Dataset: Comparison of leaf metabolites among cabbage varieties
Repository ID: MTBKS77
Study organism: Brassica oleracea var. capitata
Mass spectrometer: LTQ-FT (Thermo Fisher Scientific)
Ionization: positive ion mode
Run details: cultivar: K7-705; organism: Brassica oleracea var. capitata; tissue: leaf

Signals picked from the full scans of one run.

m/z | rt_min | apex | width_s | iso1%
586.466 | 49.46 | 9.2e3 | 15 | -
872.580 | 49.46 | 8.7e3 | 21 | -
1042.785 | 49.46 | 8.5e3 | 23 | -
376.021 | 49.49 | 2.2e4 | 50 | -
1183.666 | 49.49 | 1.9e4 | 25 | 147
378.018 | 49.49 | 1.8e4 | 19 | -
1357.787 | 49.49 | 1.4e4 | 34 | -
729.494 | 49.49 | 1.3e4 | 42 | -
765.554 | 49.49 | 1.1e4 | 11 | -
585.441 | 49.52 | 1.9e4 | 11 | -
1115.848 | 49.52 | 1.7e4 | 25 | -
587.469 | 49.52 | 8.2e3 | 10 | -
769.452 | 49.52 | 7.8e3 | 17 | -
1084.691 | 49.55 | 4.0e4 | 135 | -
764.492 | 49.55 | 3.9e4 | 30 | 61
764.515 | 49.55 | 3.1e4 | 29 | 67
585.429 | 49.55 | 2.5e4 | 23 | 44
380.027 | 49.55 | 2.1e4 | 15 | 38
223.611 | 49.55 | 1.7e4 | 21 | -
1104.707 | 49.55 | 1.6e4 | 38 | -
747.469 | 49.55 | 1.3e4 | 23 | 76
1065.638 | 49.55 | 1.3e4 | 102 | -
803.564 | 49.55 | 1.3e4 | 130 | -
1355.780 | 49.58 | 3.7e4 | 34 | 64
1218.777 | 49.58 | 3.2e4 | 147 | -
626.478 | 49.58 | 2.9e4 | 25 | -
575.503 | 49.58 | 2.5e4 | 44 | -
778.547 | 49.58 | 1.4e4 | 27 | -
470.357 | 49.58 | 1.4e4 | 52 | -
1124.533 | 49.58 | 1.2e4 | 27 | -
1126.526 | 49.58 | 8.3e3 | 21 | -
829.579 | 49.58 | 7.5e3 | 25 | -
609.239 | 49.58 | 7.0e3 | 25 | -
336.326 | 49.62 | 4.3e4 | 13 | -
804.576 | 49.62 | 1.5e4 | 133 | -
785.461 | 49.62 | 1.5e4 | 30 | -
747.489 | 49.62 | 9.6e3 | 36 | -
235.187 | 49.62 | 7.7e3 | 8 | -
1138.847 | 49.65 | 1.4e4 | 71 | -
567.441 | 49.65 | 1.2e4 | 27 | -
817.558 | 49.65 | 1.1e4 | 9 | -
770.490 | 49.68 | 2.4e4 | 27 | -
1122.536 | 49.68 | 2.0e4 | 23 | -
627.481 | 49.68 | 1.5e4 | 36 | -
827.563 | 49.68 | 1.4e4 | 50 | -
764.568 | 49.68 | 1.4e4 | 36 | -
1125.535 | 49.68 | 1.1e4 | 40 | -
1125.726 | 49.68 | 9.8e3 | 23 | -
1024.787 | 49.68 | 9.2e3 | 8 | -
702.476 | 49.68 | 7.5e3 | 34 | -
587.458 | 49.71 | 3.4e4 | 30 | -
864.584 | 49.71 | 1.9e4 | 30 | -
1085.693 | 49.71 | 1.1e4 | 48 | -
1102.770 | 49.71 | 7.3e3 | 19 | -
1123.506 | 49.71 | 6.6e3 | 15 | -
1041.778 | 49.74 | 1.0e4 | 11 | -
728.479 | 49.74 | 6.6e3 | 13 | -
599.410 | 49.77 | 2.2e4 | 38 | -
1102.616 | 49.77 | 8.8e3 | 25 | -
824.544 | 49.80 | 2.5e4 | 299 | -
1062.533 | 49.80 | 8.3e3 | 31 | -
376.021 | 49.84 | 2.2e4 | 33 | -
378.018 | 49.84 | 1.9e4 | 17 | -
1139.578 | 49.84 | 1.0e4 | 42 | 86
378.048 | 49.84 | 1.0e4 | 38 | -
1084.491 | 49.84 | 8.3e3 | 23 | -
629.194 | 49.87 | 1.9e4 | 27 | -
765.554 | 49.87 | 1.1e4 | 11 | -
811.377 | 49.87 | 9.9e3 | 34 | -
615.404 | 49.90 | 2.1e4 | 29 | -
1115.730 | 49.90 | 1.1e4 | 10 | -
671.465 | 49.90 | 7.8e3 | 10 | -
811.401 | 49.93 | 1.3e4 | 54 | -
726.472 | 49.93 | 7.2e3 | 31 | -
810.438 | 49.96 | 8.9e3 | 29 | -
223.606 | 49.96 | 6.6e3 | 29 | -
1065.638 | 50.00 | 1.1e4 | 33 | -
609.238 | 50.00 | 9.9e3 | 56 | -
1082.500 | 50.00 | 9.0e3 | 27 | -
1061.516 | 50.00 | 8.4e3 | 17 | -
1124.798 | 50.00 | 6.5e3 | 25 | -
1124.722 | 50.03 | 3.8e4 | 69 | -
725.495 | 50.03 | 3.1e4 | 126 | -
802.560 | 50.03 | 2.7e4 | 81 | -
999.783 | 50.03 | 2.1e4 | 34 | -
430.371 | 50.03 | 1.0e4 | 29 | -
724.461 | 50.03 | 8.3e3 | 10 | -
308.001 | 50.06 | 3.6e4 | 29 | -
1115.849 | 50.06 | 1.5e4 | 64 | -
266.232 | 50.06 | 1.4e4 | 19 | -
1123.824 | 50.06 | 7.5e3 | 21 | -
539.622 | 50.09 | 1.3e4 | 10 | -
1136.831 | 50.09 | 1.2e4 | 84 | 104
235.186 | 50.09 | 1.1e4 | 25 | -
497.110 | 50.09 | 9.6e3 | 19 | -
1220.781 | 50.09 | 8.2e3 | 16 | -
1139.730 | 50.09 | 7.0e3 | 17 | -
616.408 | 50.12 | 1.2e4 | 23 | -
379.047 | 50.12 | 1.1e4 | 18 | -
810.400 | 50.16 | 2.4e4 | 107 | -
